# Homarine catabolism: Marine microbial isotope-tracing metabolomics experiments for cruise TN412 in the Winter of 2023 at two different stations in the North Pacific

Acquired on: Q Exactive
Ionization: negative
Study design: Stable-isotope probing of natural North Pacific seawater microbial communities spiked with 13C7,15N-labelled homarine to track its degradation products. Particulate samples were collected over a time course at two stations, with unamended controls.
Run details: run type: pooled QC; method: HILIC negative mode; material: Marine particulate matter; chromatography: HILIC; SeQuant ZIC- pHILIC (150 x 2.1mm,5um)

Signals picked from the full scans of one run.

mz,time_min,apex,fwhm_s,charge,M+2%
102.055,16.29,4.8e4,39,-,-
69.016,16.38,5.2e4,13,-,-
117.020,16.45,7.5e4,14,-,-
245.914,16.48,4.7e4,10,-,-
76.987,16.54,3.5e5,7,-,-
208.950,16.54,5.1e4,29,-,-
82.040,16.55,5.6e5,27,-,-
140.046,16.55,1.2e5,24,-,-
117.020,16.55,1.0e5,8,-,-
132.983,16.57,4.2e5,47,-,-
61.017,16.57,4.1e5,4,-,-
152.046,16.57,1.6e5,30,-,-
182.047,16.60,5.5e4,9,-,-
66.017,16.65,5.6e4,16,-,-
192.077,16.65,4.8e4,6,-,-
197.083,16.65,4.7e4,17,-,-
132.983,16.67,4.2e5,12,-,-
213.089,16.68,7.3e4,6,-,-
80.000,16.68,4.8e4,7,-,-
242.105,16.70,5.8e4,5,-,-
135.038,16.70,4.9e4,22,-,-
61.002,16.77,2.2e5,11,-,-
134.894,16.79,7.7e4,39,-,-
82.040,16.81,4.1e5,9,-,-
121.029,16.81,1.0e5,7,-,-
322.919,16.81,4.9e4,14,-,-
280.906,16.82,5.5e4,21,-,-
61.017,16.87,3.2e5,4,-,-
180.958,16.87,9.8e4,67,-,-
141.066,16.87,5.7e4,23,-,-
87.019,16.87,5.1e4,33,-,-
218.105,16.87,4.7e4,36,-,-
283.265,16.89,1.0e5,12,-,-
242.105,16.89,5.1e4,22,-,-
238.949,16.90,7.7e4,45,-,-
80.011,16.90,4.7e4,45,-,-
93.019,16.93,5.0e4,26,-,-
212.235,16.96,4.8e4,9,-,-
117.020,16.98,1.1e5,19,-,-
160.070,17.00,5.1e4,19,-,-
81.045,17.01,5.5e5,28,-,-
140.046,17.01,1.5e5,18,-,-
214.081,17.01,1.1e5,88,-,-
137.054,17.01,6.4e4,39,-,-
96.976,17.01,4.9e4,40,-,-
85.003,17.01,4.9e4,8,-,-
158.046,17.03,1.2e5,20,-,-
119.043,17.06,4.8e4,17,-,-
114.933,17.07,7.9e4,53,-,-
61.017,17.15,4.3e5,6,-,-
117.928,17.17,1.3e5,53,-,-
99.925,17.20,8.2e4,59,-,-
98.966,17.21,5.0e4,17,-,-
239.105,17.23,5.7e4,14,-,-
61.001,17.25,3.5e5,9,-,-
194.905,17.25,1.0e5,55,-,-
143.915,17.25,6.6e4,9,-,-
189.041,17.25,5.0e4,8,-,-
122.054,17.26,5.1e4,27,-,-
230.068,17.28,5.2e4,20,-,-
121.029,17.29,9.6e4,13,-,-
61.004,17.31,7.8e4,27,-,-
61.027,17.31,7.2e4,41,-,-
137.071,17.31,6.5e4,23,-,-
151.070,17.31,5.8e4,55,-,-
164.057,17.31,5.4e4,43,-,-
178.073,17.31,5.3e4,15,-,-
217.073,17.31,5.2e4,25,-,-
107.024,17.33,5.5e5,53,1,-
95.024,17.33,5.0e5,54,-,-
124.051,17.33,4.4e5,74,-,-
140.046,17.33,1.6e5,18,-,-
110.043,17.33,1.5e5,33,-,-
119.060,17.33,1.5e5,20,-,-
117.020,17.33,1.4e5,13,-,-
191.093,17.33,1.0e5,18,-,-
180.077,17.33,8.9e4,7,-,-
176.082,17.33,8.3e4,23,-,-
232.084,17.33,7.8e4,17,-,-
170.047,17.33,6.9e4,15,-,-
211.073,17.33,6.5e4,18,-,-
255.100,17.33,6.4e4,44,-,-
160.070,17.33,6.3e4,35,-,-
182.056,17.33,6.1e4,25,-,-
241.084,17.33,6.1e4,16,-,-
108.032,17.33,5.7e4,13,-,-
165.041,17.33,5.2e4,56,-,-
153.066,17.33,5.2e4,14,-,-
244.084,17.33,4.9e4,15,-,-
218.105,17.33,4.8e4,6,-,-
156.041,17.33,4.7e4,20,-,-
240.089,17.33,4.7e4,15,-,-
172.976,17.34,1.5e5,131,-,-
94.040,17.34,8.4e4,53,-,-
256.947,17.34,7.8e4,20,-,-
61.004,17.36,5.7e4,9,-,-
222.930,17.37,4.8e4,73,-,-
265.910,17.37,4.6e4,7,-,-
121.028,17.39,7.7e4,6,-,-
61.017,17.40,3.0e5,7,-,-
137.046,17.40,1.0e5,21,-,-
95.024,17.42,5.0e5,38,-,-
110.035,17.42,4.6e5,54,-,-
61.017,17.42,4.0e5,11,-,-
76.987,17.42,3.8e5,10,-,-
116.024,17.42,2.4e5,49,-,-
97.003,17.42,6.5e4,32,-,-
220.084,17.42,6.2e4,12,-,-
146.046,17.42,5.8e4,8,-,-
123.067,17.42,5.4e4,22,-,-
218.068,17.42,5.4e4,79,-,-
134.054,17.42,4.8e4,19,-,-
174.042,17.43,4.8e4,10,-,-
214.081,17.45,1.1e5,16,-,-
209.009,17.47,2.2e5,10,-,-
121.029,17.47,1.1e5,11,-,-
165.019,17.48,1.1e5,10,-,-
132.983,17.53,4.6e5,39,-,-
140.965,17.53,2.0e5,210,1,-
61.001,17.54,4.0e5,85,-,-
185.046,17.54,6.5e4,13,-,-
103.029,17.54,5.2e4,35,-,-
107.037,17.58,7.8e4,9,-,-
128.034,17.58,5.2e4,61,-,-
199.062,17.61,9.2e4,7,-,-
219.088,17.61,6.3e4,54,-,-
141.066,17.61,5.8e4,16,-,-
119.048,17.61,5.4e4,28,-,-
61.017,17.62,3.4e5,5,-,-
237.089,17.62,6.0e4,7,-,-
241.084,17.62,4.8e4,5,-,-
61.036,17.64,6.1e4,57,-,-
208.950,17.64,5.2e4,57,-,-
99.055,17.65,6.1e4,14,-,-
61.005,17.65,5.1e4,12,-,-
194.905,17.67,1.6e5,16,-,-
114.933,17.67,1.4e5,10,-,-
99.925,17.68,1.2e5,13,-,-
134.894,17.68,9.8e4,8,-,-
118.926,17.68,6.7e4,16,-,-
143.915,17.68,5.1e4,20,-,-
117.928,17.70,2.7e5,13,-,-
61.017,17.79,4.6e5,14,-,-
241.084,17.79,4.9e4,21,-,-
98.966,17.79,4.8e4,18,-,-
109.941,17.81,6.6e4,63,-,-
211.912,17.81,5.3e4,20,-,-
80.011,17.81,4.9e4,29,-,-
212.236,17.82,4.7e4,17,-,-
135.944,17.84,3.7e5,70,-,-
117.020,17.84,1.1e5,13,-,-
96.044,17.84,6.7e4,25,-,-
244.084,17.84,5.4e4,14,-,-
184.937,17.84,5.3e4,79,-,-
168.041,17.84,5.1e4,20,-,-
80.024,17.84,5.0e4,10,-,-
190.062,17.84,4.9e4,27,-,-
64.005,17.84,4.8e4,12,-,-
181.073,17.84,4.7e4,10,-,-
207.088,17.85,6.0e4,27,-,-
76.987,17.87,4.7e5,7,-,-
76.990,17.89,3.4e5,132,-,-
149.071,17.90,5.4e4,16,-,-
201.089,17.90,4.9e4,21,-,-
107.037,17.92,8.9e4,13,-,-
218.105,17.92,4.7e4,21,-,-
132.983,17.93,5.2e5,62,-,-
112.936,17.99,4.4e5,14,-,-
137.940,17.99,1.6e5,64,-,-
61.027,17.99,8.0e4,5,-,-
135.038,17.99,4.9e4,37,-,-
117.020,18.01,1.1e5,8,-,-
125.071,18.01,6.3e4,26,-,-
85.040,18.01,6.0e4,23,-,-
123.067,18.01,5.3e4,34,-,-
155.045,18.01,5.3e4,34,-,-
81.045,18.03,5.4e5,28,-,-
188.094,18.03,5.4e4,22,-,-
61.001,18.04,2.9e5,9,-,-
107.060,18.04,4.9e4,17,-,-
82.040,18.06,5.3e5,17,-,-
117.020,18.06,8.0e4,7,-,-
61.027,18.06,6.3e4,17,-,-
93.028,18.06,5.1e4,17,-,-
131.043,18.07,5.1e4,46,-,-
68.024,18.10,5.3e4,14,-,-
61.115,18.15,1.8e5,42,-,-
134.981,18.20,1.5e5,153,-,-
198.956,18.24,8.6e4,12,-,-
117.091,18.29,5.0e4,47,-,-
81.045,18.31,4.7e5,11,-,-
272.925,18.31,7.5e4,7,-,-
229.084,18.34,5.2e4,39,-,-
131.060,18.34,4.7e4,14,-,-
61.017,18.35,3.4e5,8,-,-
61.036,18.35,6.4e4,7,-,-
203.057,18.35,5.4e4,7,-,-
217.073,18.35,4.6e4,65,-,-
133.984,18.38,1.5e5,209,-,-
61.017,18.40,2.7e5,7,-,-
